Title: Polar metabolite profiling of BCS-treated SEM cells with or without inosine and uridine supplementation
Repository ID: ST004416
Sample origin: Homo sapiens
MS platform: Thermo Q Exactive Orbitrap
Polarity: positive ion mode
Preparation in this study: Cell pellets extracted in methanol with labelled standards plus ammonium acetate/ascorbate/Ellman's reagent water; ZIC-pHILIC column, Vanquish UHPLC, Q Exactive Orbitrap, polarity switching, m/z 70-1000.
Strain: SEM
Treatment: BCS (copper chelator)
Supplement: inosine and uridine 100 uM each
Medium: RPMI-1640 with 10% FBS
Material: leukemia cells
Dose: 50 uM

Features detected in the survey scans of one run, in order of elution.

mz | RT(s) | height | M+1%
86.096 | 505 | 6.8e5 | -
74.024 | 505 | 5.2e5 | -
345.042 | 505 | 3.7e5 | -
415.083 | 505 | 2.8e5 | -
157.061 | 505 | 2.6e5 | -
431.059 | 505 | 1.9e5 | -
414.104 | 505 | 1.8e5 | -
291.068 | 506 | 4.4e5 | -
184.054 | 506 | 4.1e5 | -
148.106 | 506 | 4.0e5 | -
166.062 | 506 | 3.6e5 | -
80.973 | 506 | 3.3e5 | -
102.128 | 506 | 2.9e5 | -
178.122 | 506 | 2.0e5 | -
375.040 | 507 | 8.8e5 | 26
213.122 | 507 | 2.7e5 | -
86.096 | 509 | 8.2e5 | -
551.073 | 509 | 5.3e5 | -
71.073 | 509 | 3.4e5 | -
130.033 | 509 | 2.2e5 | -
153.071 | 510 | 6.2e5 | -
155.042 | 510 | 5.8e5 | -
80.973 | 510 | 4.5e5 | -
130.059 | 510 | 4.1e5 | -
85.052 | 510 | 3.2e5 | -
384.114 | 510 | 2.6e5 | -
130.090 | 511 | 8.1e5 | -
368.090 | 511 | 8.0e5 | -
566.105 | 511 | 3.8e5 | -
420.071 | 511 | 2.7e5 | -
380.011 | 511 | 2.5e5 | -
135.060 | 511 | 2.0e5 | -
184.087 | 512 | 8.5e5 | -
89.055 | 512 | 7.8e5 | -
184.089 | 512 | 6.5e5 | -
107.065 | 512 | 5.6e5 | -
339.107 | 512 | 5.4e5 | -
507.113 | 512 | 4.5e5 | -
119.085 | 512 | 3.2e5 | -
389.121 | 512 | 3.1e5 | -
80.049 | 512 | 2.8e5 | -
75.031 | 512 | 2.4e5 | -
120.044 | 512 | 2.4e5 | -
71.072 | 512 | 1.6e5 | -
129.066 | 512 | 1.5e5 | -
222.029 | 513 | 4.6e5 | -
166.026 | 513 | 2.6e5 | -
331.069 | 513 | 2.4e5 | -
509.113 | 514 | 4.6e5 | -
399.129 | 514 | 2.3e5 | -
576.410 | 514 | 2.2e5 | -
154.050 | 514 | 1.5e5 | -
281.061 | 515 | 3.4e5 | -
79.043 | 515 | 3.2e5 | -
198.053 | 515 | 2.8e5 | -
172.153 | 515 | 1.7e5 | -
710.116 | 517 | 4.5e5 | -
138.054 | 517 | 1.8e5 | -
88.039 | 518 | 7.5e5 | -
186.052 | 518 | 4.5e5 | -
97.028 | 518 | 1.1e5 | -
184.057 | 519 | 6.6e5 | -
220.081 | 519 | 5.5e5 | -
184.092 | 519 | 4.4e5 | -
403.304 | 519 | 2.5e5 | -
147.091 | 519 | 2.1e5 | -
337.093 | 519 | 1.8e5 | -
312.114 | 519 | 1.8e5 | -
125.071 | 519 | 1.1e5 | -
392.062 | 520 | 2.6e5 | -
426.103 | 520 | 2.0e5 | -
482.405 | 520 | 1.8e5 | -
377.166 | 520 | 1.6e5 | -
127.039 | 520 | 1.3e5 | -
253.104 | 521 | 3.7e5 | -
345.105 | 521 | 3.4e5 | -
262.091 | 521 | 1.3e5 | -
309.078 | 522 | 7.1e5 | -
184.101 | 522 | 3.1e5 | -
176.055 | 522 | 2.7e5 | -
415.008 | 522 | 2.4e5 | -
184.049 | 522 | 2.3e5 | -
442.037 | 522 | 1.6e5 | -
430.039 | 522 | 1.4e5 | -
691.137 | 524 | 6.1e5 | 28
376.026 | 524 | 3.0e5 | -
272.999 | 524 | 2.5e5 | -
380.167 | 524 | 2.3e5 | -
505.371 | 524 | 1.9e5 | -
716.154 | 524 | 1.8e5 | -
126.266 | 524 | 1.5e5 | -
179.064 | 524 | 1.5e5 | -
177.033 | 524 | 1.5e5 | -
148.073 | 524 | 1.4e5 | -
285.069 | 524 | 1.0e5 | -
477.081 | 525 | 8.6e5 | -
86.096 | 525 | 5.0e5 | -
350.071 | 525 | 2.6e5 | -
298.096 | 525 | 2.1e5 | -
91.054 | 525 | 1.5e5 | -
158.045 | 525 | 1.1e5 | -
152.047 | 525 | 1.1e5 | -
180.087 | 526 | 8.9e5 | -
530.055 | 526 | 4.4e5 | -
488.358 | 526 | 2.4e5 | -
121.045 | 526 | 2.1e5 | -
543.025 | 526 | 2.1e5 | -
148.013 | 526 | 2.0e5 | -
130.011 | 526 | 2.0e5 | -
323.060 | 526 | 1.7e5 | -
113.071 | 526 | 1.3e5 | -
96.044 | 526 | 1.2e5 | -
84.043 | 526 | 1.0e5 | -
532.385 | 527 | 2.0e5 | -
130.087 | 527 | 8.0e4 | -
327.008 | 528 | 2.3e5 | -
264.047 | 528 | 2.0e5 | -
507.113 | 528 | 1.8e5 | -
378.069 | 528 | 1.7e5 | -
174.128 | 528 | 1.5e5 | -
87.044 | 528 | 1.5e5 | -
141.066 | 528 | 1.3e5 | -
708.487 | 528 | 1.1e5 | -
230.066 | 528 | 1.0e5 | -
380.118 | 528 | 1.0e5 | -
184.088 | 529 | 4.8e5 | -
92.046 | 529 | 4.2e5 | -
229.199 | 529 | 2.8e5 | -
130.090 | 529 | 2.3e5 | -
438.378 | 529 | 1.9e5 | -
413.021 | 529 | 1.6e5 | -
129.066 | 529 | 1.5e5 | -
128.107 | 529 | 1.2e5 | -
140.011 | 530 | 7.8e5 | -
148.013 | 530 | 2.9e5 | -
336.325 | 530 | 2.7e5 | -
448.047 | 530 | 2.0e5 | -
155.010 | 530 | 1.5e5 | -
356.086 | 530 | 1.3e5 | -
129.102 | 530 | 1.3e5 | -
244.165 | 530 | 1.2e5 | -
364.072 | 530 | 1.2e5 | -
71.939 | 530 | 1.1e5 | -
415.097 | 530 | 1.0e5 | -
313.143 | 532 | 4.8e5 | -
787.602 | 532 | 3.8e5 | -
345.034 | 532 | 3.7e5 | -
357.038 | 532 | 2.8e5 | -
620.435 | 532 | 2.4e5 | -
320.073 | 532 | 2.3e5 | -
680.478 | 532 | 2.2e5 | -
250.998 | 532 | 2.1e5 | -
664.460 | 532 | 2.0e5 | -
746.568 | 532 | 1.4e5 | -
123.092 | 532 | 1.3e5 | -
371.315 | 532 | 1.2e5 | -
419.110 | 532 | 1.1e5 | -
407.081 | 532 | 1.1e5 | -
329.061 | 533 | 5.9e5 | -
409.076 | 533 | 3.9e5 | -
136.112 | 533 | 2.9e5 | -
329.004 | 533 | 2.1e5 | -
80.973 | 533 | 1.7e5 | -
542.136 | 533 | 1.4e5 | -
344.227 | 533 | 1.1e5 | -
135.048 | 533 | 1.0e5 | -
416.001 | 533 | 1.0e5 | -
584.145 | 534 | 7.5e5 | 30
475.048 | 534 | 2.3e5 | -
478.084 | 534 | 2.2e5 | -
150.128 | 534 | 2.2e5 | -
261.071 | 534 | 2.1e5 | -
379.020 | 534 | 2.0e5 | -
172.072 | 534 | 1.8e5 | -
311.068 | 534 | 1.8e5 | -
184.005 | 535 | 7.3e5 | -
489.114 | 535 | 7.2e5 | -
454.119 | 535 | 6.7e5 | 20
394.078 | 535 | 3.7e5 | -
336.139 | 535 | 2.5e5 | -
382.042 | 535 | 1.9e5 | -
342.042 | 535 | 1.7e5 | -
790.620 | 535 | 1.7e5 | -
415.028 | 535 | 1.5e5 | -
199.021 | 535 | 1.5e5 | -
722.507 | 535 | 1.3e5 | -
315.079 | 535 | 1.1e5 | -
123.080 | 535 | 1.1e5 | -
316.063 | 535 | 7.8e4 | -
251.046 | 535 | 7.5e4 | -
301.052 | 536 | 8.1e5 | -
261.060 | 536 | 5.7e5 | -
463.088 | 536 | 4.8e5 | -
76.039 | 536 | 3.4e5 | -
350.088 | 536 | 2.8e5 | -
184.100 | 536 | 2.2e5 | -
446.068 | 536 | 2.1e5 | -
215.016 | 536 | 2.1e5 | -
211.169 | 536 | 1.7e5 | -
150.027 | 536 | 1.7e5 | -
